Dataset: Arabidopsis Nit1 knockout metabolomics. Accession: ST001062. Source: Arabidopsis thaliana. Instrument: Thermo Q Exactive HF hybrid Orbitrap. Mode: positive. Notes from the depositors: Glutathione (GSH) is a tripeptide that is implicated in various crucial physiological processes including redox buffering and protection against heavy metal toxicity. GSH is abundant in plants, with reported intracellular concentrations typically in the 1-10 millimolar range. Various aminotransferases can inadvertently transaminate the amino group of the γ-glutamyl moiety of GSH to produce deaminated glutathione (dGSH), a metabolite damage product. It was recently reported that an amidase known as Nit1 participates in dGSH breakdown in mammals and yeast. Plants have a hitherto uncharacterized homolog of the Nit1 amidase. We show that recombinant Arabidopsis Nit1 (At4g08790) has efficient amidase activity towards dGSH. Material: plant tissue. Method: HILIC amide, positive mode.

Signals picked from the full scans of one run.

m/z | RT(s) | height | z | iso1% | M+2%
148.0509 | 196 | 1.2e6 | - | - | -
92.0370 | 196 | 1.2e6 | - | - | -
291.1738 | 196 | 1.2e6 | - | - | -
221.1161 | 196 | 3.4e6 | - | - | -
89.0420 | 196 | 1.8e6 | - | - | -
220.1282 | 198 | 5.8e6 | - | - | -
85.0761 | 198 | 5.4e6 | 1 | 8 | -
174.1126 | 198 | 3.5e6 | - | - | -
90.0550 | 198 | 2.1e6 | - | - | -
220.1381 | 198 | 1.4e6 | - | - | -
98.0241 | 198 | 1.1e6 | - | - | -
128.0819 | 199 | 6.1e6 | 1 | 10 | -
192.0655 | 199 | 1.9e6 | 1 | 10 | -
220.1345 | 199 | 1.8e6 | - | - | -
348.1657 | 199 | 1.6e6 | - | - | -
353.1922 | 199 | 4.7e6 | 1 | 15 | -
120.0445 | 199 | 3.5e6 | 1 | 9 | -
139.0755 | 199 | 2.4e6 | 1 | 8 | -
379.1798 | 199 | 1.5e6 | - | - | -
86.0601 | 199 | 1.3e6 | - | - | -
133.1013 | 199 | 1.2e6 | - | - | -
300.1082 | 200 | 1.2e6 | - | - | -
225.0886 | 201 | 1.6e6 | - | - | -
158.1541 | 201 | 1.2e6 | - | - | -
378.1763 | 201 | 9.1e6 | - | - | -
118.0652 | 202 | 4.7e6 | 1 | 11 | -
139.0584 | 202 | 2.3e6 | - | - | -
199.0965 | 202 | 1.6e6 | - | - | -
102.0915 | 202 | 1.4e6 | - | - | -
94.0653 | 202 | 1.3e6 | - | - | -
387.1290 | 203 | 8.2e6 | 1 | 20 | -
175.0392 | 203 | 4.7e6 | 1 | 10 | -
386.1211 | 203 | 4.4e6 | - | - | -
432.1869 | 203 | 4.3e6 | 1 | 18 | -
409.1110 | 203 | 3.7e6 | - | - | -
174.0763 | 203 | 3.4e6 | - | - | -
91.0543 | 203 | 2.5e6 | - | - | -
150.0585 | 203 | 2.2e6 | - | - | -
119.0493 | 203 | 1.7e6 | 1 | 11 | -
181.0860 | 203 | 1.3e6 | - | - | -
97.0286 | 203 | 1.1e6 | - | - | -
135.1169 | 203 | 6.8e6 | - | - | -
282.1555 | 203 | 4.1e6 | 1 | 19 | -
147.0442 | 203 | 3.1e6 | - | - | -
364.0878 | 203 | 2.8e6 | 1 | 20 | -
192.0768 | 203 | 2.6e6 | - | - | -
104.0707 | 203 | 2.6e6 | - | - | -
144.0445 | 203 | 1.8e6 | - | - | -
127.0979 | 203 | 1.1e6 | - | - | -
328.1969 | 205 | 7.1e6 | 1 | 15 | 1
118.0652 | 205 | 4.2e6 | - | - | -
171.1170 | 205 | 1.1e6 | - | - | -
149.0963 | 206 | 8.1e6 | 1 | 9 | -
163.1119 | 206 | 6.7e6 | 1 | 11 | -
161.1326 | 206 | 6.7e6 | 1 | 13 | -
388.2052 | 206 | 4.4e6 | - | - | -
119.0857 | 206 | 3.4e6 | - | - | -
113.0598 | 206 | 2.3e6 | - | - | -
105.0700 | 206 | 2.2e6 | 1 | 10 | -
165.1276 | 206 | 1.9e6 | 1 | 12 | -
107.0856 | 206 | 1.5e6 | - | - | -
149.1174 | 206 | 1.4e6 | - | - | -
92.0370 | 206 | 1.1e6 | - | - | -
95.0856 | 207 | 7.8e6 | - | - | -
445.2549 | 207 | 5.9e6 | 1 | 22 | -
425.1576 | 207 | 3.8e6 | 1 | 22 | 9
123.0805 | 207 | 3.3e6 | - | - | -
432.2596 | 207 | 3.1e6 | 1 | 26 | -
179.1432 | 207 | 2.6e6 | 1 | 13 | -
162.0762 | 207 | 2.4e6 | 1 | 9 | -
139.0503 | 207 | 1.9e6 | - | - | -
163.0425 | 207 | 1.5e6 | - | - | -
144.0657 | 207 | 1.3e6 | - | - | -
121.1013 | 207 | 1.3e6 | - | - | -
207.1266 | 207 | 1.1e6 | - | - | -
111.0554 | 208 | 2.6e6 | - | - | -
186.0764 | 208 | 1.1e6 | - | - | -
158.0272 | 209 | 4.4e6 | - | - | -
130.0652 | 209 | 1.3e6 | - | - | -
100.0758 | 209 | 7.6e6 | - | - | -
406.2079 | 210 | 6.8e6 | 1 | 21 | 4
151.0755 | 210 | 5.5e6 | - | - | -
268.1394 | 210 | 4.5e6 | 1 | 11 | -
156.1133 | 210 | 4.1e6 | - | - | -
175.1483 | 210 | 1.8e6 | 1 | 17 | -
381.1145 | 210 | 1.7e6 | 1 | 14 | -
193.1590 | 210 | 1.5e6 | 1 | 17 | 12
346.0774 | 210 | 1.3e6 | - | - | -
88.0758 | 212 | 3.9e6 | - | - | -
220.0819 | 212 | 3.6e6 | - | - | -
241.1437 | 212 | 3.3e6 | - | - | -
598.2502 | 212 | 2.8e6 | - | - | -
538.2292 | 212 | 1.1e6 | - | - | -
418.2077 | 215 | 1.1e6 | - | - | -
151.0755 | 216 | 8.9e6 | 1 | 11 | -
159.0442 | 216 | 8.9e6 | 1 | 10 | 2
109.0649 | 216 | 5.5e6 | 1 | 8 | -
200.0920 | 216 | 5.4e6 | 1 | 9 | -
149.0963 | 216 | 4.0e6 | - | - | -
205.0499 | 216 | 3.6e6 | 1 | 12 | -
111.0554 | 216 | 3.0e6 | - | - | -
420.2234 | 216 | 2.5e6 | 1 | 24 | -
154.0500 | 216 | 1.6e6 | - | - | -
302.1238 | 216 | 1.5e6 | 1 | 14 | -
227.1029 | 216 | 1.5e6 | 1 | 14 | -
282.0613 | 216 | 1.2e6 | - | - | -
240.0869 | 216 | 1.1e6 | 1 | 13 | -
202.1804 | 217 | 2.4e6 | 1 | 14 | -
362.1815 | 219 | 1.4e6 | - | - | -
90.0551 | 219 | 1.3e6 | - | - | -
134.0813 | 221 | 1.4e6 | - | - | -
355.1028 | 222 | 5.8e6 | 1 | 19 | 4
146.0636 | 222 | 5.5e6 | - | - | -
193.0498 | 222 | 4.3e6 | 1 | 13 | -
369.1913 | 222 | 3.9e6 | 1 | 22 | -
212.1033 | 222 | 3.6e6 | 1 | 10 | -
318.3007 | 222 | 3.1e6 | 1 | 16 | -
160.0606 | 222 | 2.4e6 | - | - | -
427.1735 | 222 | 2.2e6 | 1 | 22 | -
176.0919 | 222 | 1.4e6 | - | - | -
170.1402 | 223 | 2.5e6 | 1 | 8 | -
100.0758 | 223 | 7.1e6 | - | - | -
133.0649 | 224 | 1.4e6 | - | - | -
158.0813 | 224 | 1.2e6 | - | - | -
111.0918 | 224 | 1.1e6 | - | - | -
147.0652 | 225 | 2.2e6 | - | - | -
186.0222 | 225 | 1.8e6 | 1 | 7 | -
120.0446 | 226 | 2.8e6 | - | - | -
118.0652 | 226 | 2.4e6 | - | - | -
348.1658 | 226 | 1.2e6 | - | - | -
320.1344 | 227 | 4.4e6 | 1 | 17 | -
100.0758 | 227 | 7.2e6 | - | - | -
141.0548 | 228 | 2.2e6 | 1 | 8 | -
139.9148 | 228 | 5.9e6 | - | - | -
233.0594 | 228 | 4.2e6 | 1 | 7 | 5
120.0446 | 228 | 4.1e6 | 1 | 9 | -
282.0976 | 228 | 3.4e6 | 1 | 14 | -
240.8665 | 228 | 2.9e6 | - | - | -
123.1170 | 228 | 2.7e6 | - | - | -
114.0551 | 228 | 2.1e6 | - | - | -
341.8182 | 228 | 1.4e6 | - | - | -
94.0653 | 228 | 1.4e6 | - | - | -
181.0861 | 228 | 1.4e6 | - | - | -
192.0657 | 228 | 1.2e6 | - | - | -
341.0639 | 228 | 1.1e6 | - | - | -
558.2817 | 230 | 5.8e6 | 1 | 32 | 8
199.0967 | 230 | 2.7e6 | - | - | -
103.0544 | 230 | 1.3e6 | - | - | -
282.1551 | 231 | 3.6e6 | - | - | -
353.1923 | 231 | 2.9e6 | 1 | 13 | -
118.0653 | 231 | 2.5e6 | - | - | -
85.0649 | 231 | 2.4e6 | - | - | -
431.2393 | 231 | 1.7e6 | 1 | 24 | -
236.1131 | 231 | 1.4e6 | - | - | -
230.1026 | 231 | 1.3e6 | - | - | -
115.0755 | 231 | 1.2e6 | - | - | -
358.1501 | 231 | 1.1e6 | 1 | 18 | -
282.0613 | 231 | 7.6e6 | 1 | 12 | -
280.0455 | 231 | 2.3e6 | - | - | -
298.0562 | 231 | 2.2e6 | - | - | -
92.0370 | 231 | 1.1e6 | - | - | -
196.0642 | 231 | 1.3e6 | - | - | -
146.0636 | 233 | 5.7e6 | - | - | -
85.0285 | 233 | 3.5e6 | - | - | -
174.1127 | 233 | 2.3e6 | - | - | -
84.0445 | 233 | 2.2e6 | - | - | -
112.0394 | 233 | 2.1e6 | - | - | -
223.0604 | 233 | 1.6e6 | - | - | -
381.0951 | 233 | 7.1e6 | 1 | 17 | 6
103.0544 | 234 | 3.9e6 | - | - | -
388.1963 | 235 | 1.2e6 | 1 | 24 | -
558.2816 | 235 | 6.2e6 | 1 | 33 | -
145.0497 | 235 | 5.4e6 | - | - | -
100.0758 | 237 | 6.9e6 | - | - | -
209.1022 | 237 | 5.0e6 | - | - | -
180.0868 | 237 | 4.4e6 | 1 | 6 | -
163.0604 | 237 | 3.8e6 | - | - | -
145.0497 | 237 | 6.0e6 | - | - | -
85.0285 | 237 | 5.7e6 | - | - | -
365.1211 | 237 | 2.8e6 | - | - | -
118.0652 | 237 | 2.8e6 | - | - | -
104.1071 | 237 | 2.0e6 | - | - | -
137.0599 | 237 | 1.1e6 | - | - | -
391.1797 | 238 | 2.1e6 | - | - | -
155.0704 | 238 | 1.1e6 | - | - | -
193.0862 | 239 | 9.0e6 | - | - | -
161.0599 | 239 | 1.9e6 | - | - | -
83.0492 | 239 | 1.4e6 | - | - | -
395.1317 | 239 | 1.3e6 | - | - | -
100.0758 | 240 | 6.7e6 | - | - | -
131.0493 | 241 | 7.7e6 | - | - | -
127.0391 | 241 | 3.9e6 | - | - | -
97.0286 | 241 | 3.8e6 | - | - | -
142.0977 | 241 | 3.0e6 | 1 | 6 | -
333.1184 | 241 | 2.8e6 | - | - | -
231.0842 | 241 | 1.5e6 | 1 | 12 | -
139.0391 | 241 | 1.5e6 | 1 | 9 | -
211.0968 | 241 | 1.4e6 | - | - | -
213.0872 | 241 | 1.1e6 | - | - | -
85.0285 | 241 | 5.2e6 | - | - | -
